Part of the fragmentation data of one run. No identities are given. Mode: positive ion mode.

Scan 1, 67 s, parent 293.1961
160.135:1000 234.988:226 215.089:198 273.217:189 195.994:164 180.017:153 123.124:144 213.117:137 260.032:137 277.982:137 140.107:132 216.978:128 230.962:128 161.140:125 195.067:125 220.993:125 236.989:125 252.208:118 257.252:118 176.976:116 179.068:116 232.975:116 240.989:116 251.196:116 274.226:116 142.122:114 177.111:114 267.073:114 291.141:114 242.745:112 276.273:112 154.134:109 187.889:107 291.188:107 223.949:105 105.007:103

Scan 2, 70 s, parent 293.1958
160.134:1000 161.138:270 234.986:160 158.119:152 291.193:150 275.229:129 231.099:115 197.077:111 150.955:109 215.092:107 112.995:102 158.985:102 189.870:102 273.216:102 142.123:100 214.913:100 247.052:100 146.066:96 217.089:90 221.056:90 232.963:90 195.095:88 266.035:88 245.014:86 233.072:84 225.967:82 133.004:80 203.145:80 212.899:80 239.745:80 276.872:80 140.109:78 161.157:74 233.194:74 289.103:74 291.024:74

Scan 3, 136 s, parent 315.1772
313.208:1000 162.974:769 240.991:618 180.983:342 212.101:342 259.006:342 127.077:335 139.042:335 238.987:322 284.922:322 234.941:316 179.037:309 224.918:309 295.067:309 295.241:309 257.276:303 267.913:296 274.885:296 158.967:289 203.026:289 235.167:289 275.252:289 275.998:289 269.198:283 169.109:276 295.152:263 256.964:256 283.114:256 297.183:256 247.133:250 136.971:243 175.079:237 203.139:237 256.893:237 259.118:237 269.071:237

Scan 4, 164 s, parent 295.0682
293.243:1000 160.137:839 293.135:496 181.089:362 219.107:351 279.125:347 205.094:315 277.133:307 249.119:283 293.103:268 189.063:236 253.099:236 161.138:229 255.116:213 162.143:209 257.095:209 274.235:209 206.101:205 263.091:205 216.997:201 217.047:201 217.097:201 109.030:197 239.066:197 186.069:193 210.065:193 258.199:193 293.206:193 176.079:189 243.095:189 180.982:185 223.095:185 233.080:185 161.020:181 163.008:181 236.091:181

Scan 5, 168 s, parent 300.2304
162.976:1000 240.993:754 223.097:665 257.250:651 180.989:596 167.067:562 140.143:548 165.091:514 239.238:514 269.082:514 298.181:507 171.133:480 219.099:473 263.735:466 260.216:438 191.064:425 145.102:418 204.072:411 203.078:404 218.132:391 221.121:384 137.065:377 162.041:377 211.990:377 237.119:377 253.073:377 125.023:370 205.077:370 133.089:363 139.085:363 217.088:363 167.139:356 195.138:356 207.063:356 230.067:356 183.035:349

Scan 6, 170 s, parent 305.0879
303.120:1000 225.112:894 201.096:623 303.152:600 163.075:576 179.072:500 225.078:459 199.076:447 231.096:412 303.081:364 241.073:359 209.115:353 248.106:347 173.022:329 125.096:323 135.124:318 216.016:318 285.072:318 261.110:312 134.026:306 191.110:306 147.123:300 192.076:300 200.092:300 204.035:300 247.132:300 225.015:294 296.242:294 123.082:288 136.960:288 181.000:288 211.096:288 219.071:288 223.096:288 226.038:288 188.058:282

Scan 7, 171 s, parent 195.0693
179.108:1000 166.058:640 145.041:604 138.957:559 185.008:532 157.065:523 161.097:523 172.060:523 174.969:523 137.063:514 144.026:505 153.103:505 137.099:496 193.012:496 107.049:486 151.078:486 111.013:478 179.177:478 193.178:478 97.993:468 121.060:468 95.045:450 113.962:442 115.045:442 154.060:442 107.087:433 132.093:433 170.066:433 176.053:433 107.000:415 116.970:415 122.018:415 135.085:415 167.108:415 125.063:405 155.000:405

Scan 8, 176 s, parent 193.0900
121.068:1000 150.954:643 193.088:597 163.111:589 151.039:558 156.054:543 137.037:512 150.093:488 96.869:434 116.005:419 183.035:411 146.039:403 150.036:403 108.947:395 169.015:395 153.087:380 107.047:372 145.057:364 165.057:364 170.997:364 132.964:357 149.061:357 163.066:357 119.025:349 154.985:349 156.960:349 157.100:349 167.031:349 173.095:349 110.961:341 154.030:341 122.022:333 135.090:333 116.978:326 177.019:318 97.067:310

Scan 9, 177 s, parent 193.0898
173.134:1000 108.097:738 119.042:726 124.990:726 151.115:667 175.117:667 143.042:655 157.032:631 97.993:619 116.106:619 123.044:619 139.066:619 172.057:619 127.054:607 163.032:607 135.117:595 107.053:583 145.069:583 142.048:559 160.057:559 187.954:559 178.084:536 95.049:524 171.984:524 148.953:512 167.977:512 73.028:500 156.975:500 107.100:488 150.954:488 171.056:488 160.036:476 141.056:464 149.106:452 191.066:452 153.053:428

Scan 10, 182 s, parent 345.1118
343.116:1000 215.139:923 343.079:913 203.104:740 265.102:740 265.134:683 297.183:673 303.157:663 343.149:663 343.195:663 224.100:625 203.067:615 108.091:596 309.180:586 239.026:567 281.145:567 218.089:519 283.053:519 93.071:500 205.123:500 300.163:500 127.043:490 139.008:490 175.114:490 261.161:490 132.091:481 133.083:481 213.043:481 236.134:481 270.135:481 163.063:471 180.073:461 223.071:461 242.082:461 310.104:461 157.083:452

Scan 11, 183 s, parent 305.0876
233.115:1000 303.121:908 225.109:788 303.155:666 285.147:373 215.107:358 213.092:338 263.129:331 226.115:312 261.146:308 289.108:308 233.162:277 249.111:277 287.170:277 285.180:265 157.093:261 228.087:254 169.079:250 223.086:250 158.069:235 239.783:231 160.130:227 165.129:227 137.137:212 147.116:212 207.138:212 289.137:212 141.075:208 147.084:208 199.066:208 204.069:208 238.227:208 143.085:204 219.097:204 272.192:204 282.096:204

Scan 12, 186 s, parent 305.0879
303.118:1000 243.138:276 215.101:242 173.060:224 287.159:214 288.134:169 151.038:147 227.092:145 247.128:145 233.118:141 303.159:139 229.054:128 159.124:124 121.104:122 248.138:122 257.146:120 239.134:118 182.077:115 231.061:115 95.053:113 234.129:113 97.105:111 160.054:111 269.120:111 128.949:109 147.123:109 248.087:109 303.249:109 193.079:107 240.119:107 111.047:105 137.094:105 153.051:105 172.104:105 259.158:105 261.150:105

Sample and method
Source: Cyanobacteria
Mass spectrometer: maXis
Study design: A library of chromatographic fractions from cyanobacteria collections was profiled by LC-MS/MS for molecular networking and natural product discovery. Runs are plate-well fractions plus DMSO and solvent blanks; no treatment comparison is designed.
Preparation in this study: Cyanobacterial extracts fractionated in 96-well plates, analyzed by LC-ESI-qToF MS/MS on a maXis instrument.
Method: LC-ESI-qToF MS/MS, maXis
Project: Cyanobacteria
MassIVE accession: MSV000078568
